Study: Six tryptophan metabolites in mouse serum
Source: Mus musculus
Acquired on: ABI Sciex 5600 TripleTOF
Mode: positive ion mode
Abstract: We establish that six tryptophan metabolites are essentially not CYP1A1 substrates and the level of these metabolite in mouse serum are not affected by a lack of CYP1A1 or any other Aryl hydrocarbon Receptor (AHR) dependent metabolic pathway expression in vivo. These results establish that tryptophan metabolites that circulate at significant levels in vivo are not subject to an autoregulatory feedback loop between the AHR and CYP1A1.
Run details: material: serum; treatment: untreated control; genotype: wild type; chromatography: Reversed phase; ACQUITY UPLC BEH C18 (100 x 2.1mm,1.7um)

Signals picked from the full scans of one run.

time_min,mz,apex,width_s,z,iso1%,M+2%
16.20,796.5388,3.0e3,38,-,-,-
16.20,860.5041,2.4e3,62,-,-,-
16.20,773.5785,2.3e3,31,-,-,-
16.20,760.4614,2.2e3,17,-,-,-
16.20,390.7671,1.9e3,21,-,-,-
16.20,411.2602,1.9e3,62,-,-,-
16.20,184.0722,1.7e3,19,-,-,-
16.20,948.5667,1.5e3,24,-,-,-
16.20,847.5064,1.3e3,21,-,-,-
16.24,908.5650,3.7e3,12,-,-,-
16.24,825.5482,3.6e3,33,-,-,-
16.24,812.5232,2.3e3,21,-,-,-
16.24,853.5876,1.9e3,17,-,-,-
16.24,770.4491,1.6e3,24,-,-,-
16.24,910.5426,1.5e3,19,-,-,-
16.24,124.0859,1.1e3,219,-,-,-
16.28,680.4450,2.9e3,26,-,-,-
16.28,910.5189,2.5e3,36,-,-,-
16.28,352.3185,2.4e3,10,-,-,-
16.28,538.3817,2.0e3,10,-,-,-
16.28,436.7813,1.7e3,26,-,-,-
16.28,862.4935,1.7e3,21,-,-,-
16.28,863.5288,1.3e3,21,-,-,-
16.32,692.4435,3.2e3,19,-,-,-
16.32,886.5304,3.1e3,105,-,-,-
16.32,940.5670,3.0e3,19,-,-,-
16.32,924.5729,2.6e3,17,-,-,-
16.32,686.3937,2.5e3,14,-,-,-
16.32,836.5356,2.4e3,36,-,-,-
16.32,410.7572,2.4e3,21,-,-,-
16.32,420.7492,2.3e3,64,-,-,-
16.32,771.5956,1.9e3,24,-,-,-
16.32,884.5887,1.7e3,26,-,-,-
16.32,435.7720,1.7e3,21,-,-,-
16.36,914.5676,2.6e3,38,-,-,-
16.36,504.3398,2.3e3,64,-,-,-
16.36,851.5226,2.0e3,26,-,-,-
16.36,580.3539,1.4e3,19,-,-,-
16.36,746.4956,1.3e3,14,-,-,-
16.39,831.5747,3.4e3,19,-,-,-
16.39,876.5911,3.2e3,24,-,-,-
16.39,859.5803,3.0e3,45,-,-,-
16.39,445.1176,2.6e3,17,-,-,-
16.39,900.5094,2.6e3,38,-,-,-
16.39,371.0975,2.3e3,10,-,-,-
16.39,924.5673,2.1e3,93,-,-,-
16.39,797.5448,2.0e3,31,-,-,-
16.39,682.4597,1.8e3,14,-,-,-
16.39,811.5269,1.6e3,31,-,-,-
16.39,783.0480,8.8e2,26,-,-,-
16.43,663.4425,2.8e3,19,-,-,-
16.43,925.5802,2.6e3,19,-,-,-
16.43,777.5356,2.6e3,14,-,-,-
16.43,463.1285,2.4e3,14,-,-,-
16.43,635.4066,1.6e3,17,-,-,-
16.43,409.2429,1.6e3,31,-,-,-
16.43,860.4728,1.3e3,17,-,-,-
16.43,696.4208,1.1e3,24,-,-,-
16.47,690.4601,4.2e3,14,-,-,-
16.47,662.4304,4.0e3,12,-,-,-
16.47,383.3634,3.4e3,45,1,35,-
16.47,552.3987,3.0e3,14,-,-,-
16.47,889.5575,2.7e3,12,-,-,-
16.47,853.5270,1.6e3,21,-,-,-
16.47,944.5333,1.4e3,100,-,-,-
16.47,877.5197,1.3e3,33,-,-,-
16.51,643.2793,4.0e3,48,-,-,-
16.51,802.5726,3.6e3,10,-,-,-
16.51,884.5197,2.8e3,33,-,-,-
16.51,799.5301,2.7e3,33,-,-,-
16.51,810.5230,2.2e3,36,-,-,-
16.51,420.7425,1.9e3,26,-,-,-
16.51,622.3017,1.9e3,31,-,-,-
16.51,434.7686,1.6e3,21,-,-,-
16.51,338.1671,8.7e2,24,-,-,-
16.55,703.5658,1.6e3,50,-,-,-
16.55,911.5380,1.5e3,31,-,-,-
16.59,419.7463,3.0e3,43,2,49,-
16.59,603.2864,2.3e3,43,-,-,-
16.59,666.4293,2.1e3,21,-,-,-
16.59,798.5217,2.1e3,29,-,-,-
16.59,772.4709,1.8e3,33,-,-,-
16.59,788.4602,1.0e3,36,-,-,-
16.63,776.5458,4.3e3,26,1,59,-
16.63,794.5908,4.0e3,36,-,-,-
16.63,796.5543,3.4e3,24,-,-,-
16.63,720.4314,2.8e3,40,-,-,-
16.63,410.7597,2.3e3,48,-,-,-
16.63,717.5195,1.3e3,74,-,-,-
16.63,787.5071,1.1e3,17,-,-,-
16.67,706.4552,3.3e3,17,-,-,-
16.67,676.4501,2.2e3,21,-,-,-
16.67,764.5070,1.8e3,29,-,-,-
16.67,644.2838,1.8e3,33,-,-,-
16.67,766.5333,1.6e3,14,-,-,-
16.67,566.3384,1.5e3,12,-,-,-
16.67,909.5787,1.5e3,14,-,-,-
16.67,735.5592,1.2e3,33,-,-,-
16.67,623.3088,1.0e3,14,-,-,-
16.67,384.3642,8.9e2,21,-,-,-
